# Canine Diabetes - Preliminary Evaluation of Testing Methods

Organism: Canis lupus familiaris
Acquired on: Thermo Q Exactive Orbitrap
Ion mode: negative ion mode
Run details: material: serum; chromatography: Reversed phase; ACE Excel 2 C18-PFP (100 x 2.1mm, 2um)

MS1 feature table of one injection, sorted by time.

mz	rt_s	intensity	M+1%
174.092	451	9.5e4	-
145.051	452	2.4e5	6
208.061	452	1.8e5	-
230.997	452	2.1e5	9
423.087	452	1.4e5	23
178.949	453	9.7e4	-
164.927	453	5.7e5	-
242.943	453	4.0e5	-
234.974	453	1.9e5	10
166.924	453	1.9e5	-
190.928	453	4.6e5	4
180.900	453	9.5e4	-
174.056	454	5.4e5	-
180.973	454	4.2e5	-
157.051	454	3.5e5	7
245.990	454	1.9e5	-
172.098	454	1.4e5	-
172.040	454	9.2e4	-
169.051	454	7.5e4	-
144.046	454	1.9e5	-
290.065	454	9.6e4	-
299.077	455	7.1e4	-
131.071	456	4.4e5	7
248.960	456	1.1e5	-
92.025	456	1.5e5	-
295.091	456	1.4e5	-
334.070	456	9.0e4	-
119.947	456	6.9e4	-
248.096	456	1.8e5	-
245.103	456	1.8e5	-
97.004	456	1.5e5	-
251.067	456	1.3e5	19
140.047	456	1.1e5	-
164.046	456	9.9e4	-
336.059	456	9.5e4	28
145.051	456	2.6e5	-
311.075	456	1.1e5	-
264.061	456	7.8e4	-
308.126	456	7.0e4	-
259.969	457	4.3e5	13
109.041	457	1.9e5	-
225.063	457	1.2e5	-
179.057	457	9.9e4	-
413.210	457	9.3e4	-
117.019	457	9.2e4	-
126.031	457	7.7e4	-
215.092	457	7.2e4	-
166.062	457	7.2e4	-
175.061	457	3.9e5	-
263.038	457	2.3e5	-
665.182	457	1.6e5	-
242.078	457	1.0e5	-
293.113	457	7.4e4	-
116.050	457	4.2e5	-
649.209	457	3.7e5	38
152.047	457	2.2e5	-
494.144	457	1.8e5	31
252.106	457	1.4e5	29
301.059	457	1.3e5	-
652.228	457	1.1e5	53
323.042	457	9.2e4	-
142.066	457	9.0e4	-
278.106	457	8.7e4	-
500.160	457	7.5e4	-
163.062	457	7.1e4	-
133.014	457	5.1e5	3
132.995	457	2.3e5	-
219.077	457	1.5e5	-
260.103	457	1.3e5	-
201.067	457	1.2e5	-
74.024	457	1.2e5	-
118.999	457	9.9e4	-
875.282	457	8.8e4	73
358.187	457	7.2e4	-
251.018	457	4.8e5	23
279.098	457	4.0e5	20
348.130	457	3.6e5	16
220.939	457	3.5e5	-
497.141	457	3.4e5	30
188.986	457	2.2e5	-
181.000	457	1.9e5	-
655.226	457	1.9e5	39
507.097	457	1.3e5	28
296.023	457	1.0e5	-
261.087	457	9.4e4	-
159.093	457	9.0e4	-
155.046	457	8.4e4	-
666.184	457	8.1e4	23
210.972	457	7.8e4	-
445.128	457	7.5e4	20
165.019	458	4.5e5	9
212.072	458	3.1e5	20
116.035	458	1.4e5	-
124.052	458	9.8e4	-
94.980	458	8.4e4	-
717.197	458	8.0e4	47
222.974	458	7.9e4	-
347.110	458	7.6e4	-
377.030	458	7.4e4	-
136.040	458	1.8e5	-
187.061	458	1.7e5	-
319.547	458	1.5e5	42
284.125	458	1.0e5	-
233.012	458	7.4e4	-
339.057	458	3.3e5	-
175.025	458	1.9e5	-
323.012	458	1.1e5	-
113.024	458	9.3e4	-
423.087	458	8.6e4	-
269.069	458	8.2e4	-
259.119	458	7.1e4	-
173.093	459	3.5e5	7
130.087	459	2.5e5	-
349.012	459	1.4e5	16
380.060	459	1.3e5	-
82.971	459	1.1e5	-
270.052	459	2.2e5	-
97.004	459	1.4e5	-
258.098	459	1.2e5	-
238.963	459	1.0e5	-
401.027	459	9.6e4	15
329.029	459	8.8e4	-
215.032	459	7.1e4	-
106.041	460	3.1e5	-
173.082	460	1.6e5	8
202.072	460	7.2e4	-
172.941	460	7.1e4	-
198.936	460	9.2e4	-
304.044	460	7.6e4	-
226.027	461	3.1e5	11
317.993	461	3.0e5	13
245.994	461	2.9e5	11
324.010	461	1.6e5	-
216.030	461	1.3e5	-
92.025	461	1.2e5	-
399.059	461	1.2e5	26
377.078	461	1.0e5	21
300.012	461	8.7e4	-
385.980	461	8.5e4	23
287.960	461	7.2e4	-
162.839	461	6.2e5	-
245.103	461	7.9e4	-
223.109	461	1.9e5	11
164.836	461	1.9e5	-
178.977	462	8.0e4	-
259.108	462	2.4e5	19
217.018	462	9.5e4	-
184.062	462	4.0e5	9
127.040	462	1.3e5	-
218.946	462	1.3e5	-
183.054	462	9.0e4	-
182.046	463	4.5e5	-
250.033	463	1.2e5	-
123.033	463	1.2e5	-
228.051	463	1.0e5	-
152.978	463	2.1e5	-
249.088	464	1.4e5	13
259.108	465	1.1e5	-
293.114	465	5.4e5	15
146.961	465	2.1e5	-
315.096	465	7.6e4	17
200.986	468	4.1e5	8
199.059	468	1.4e5	-
173.093	469	3.5e5	9
130.087	469	3.3e5	8
235.026	469	1.9e5	8
231.033	469	1.0e5	10
137.024	469	8.1e4	-
162.056	469	1.1e5	-
211.061	470	2.6e5	-
305.033	470	8.4e4	-
202.072	470	1.5e5	7
241.119	471	8.4e4	12
226.087	472	1.1e5	-
170.082	473	3.3e5	9
234.974	473	1.3e5	8
183.066	473	1.2e5	-
229.958	475	5.6e5	4
137.024	475	2.7e5	-
173.045	475	1.3e5	9
203.083	475	9.7e4	13
243.171	475	1.6e5	14
178.051	476	2.1e5	-
127.076	476	7.9e4	-
171.066	476	7.9e4	-
263.103	477	1.7e5	15
157.051	478	1.1e5	-
303.081	478	8.6e4	26
290.014	478	8.1e4	-
261.088	479	3.5e5	15
267.046	479	7.9e4	-
376.138	479	7.4e4	-
153.056	479	7.2e4	-
189.030	479	2.0e5	8
261.029	479	2.0e5	10
377.146	479	1.3e5	22
421.136	479	1.1e5	22
72.992	480	8.2e4	-
435.141	480	8.8e4	25
224.002	480	1.2e5	-
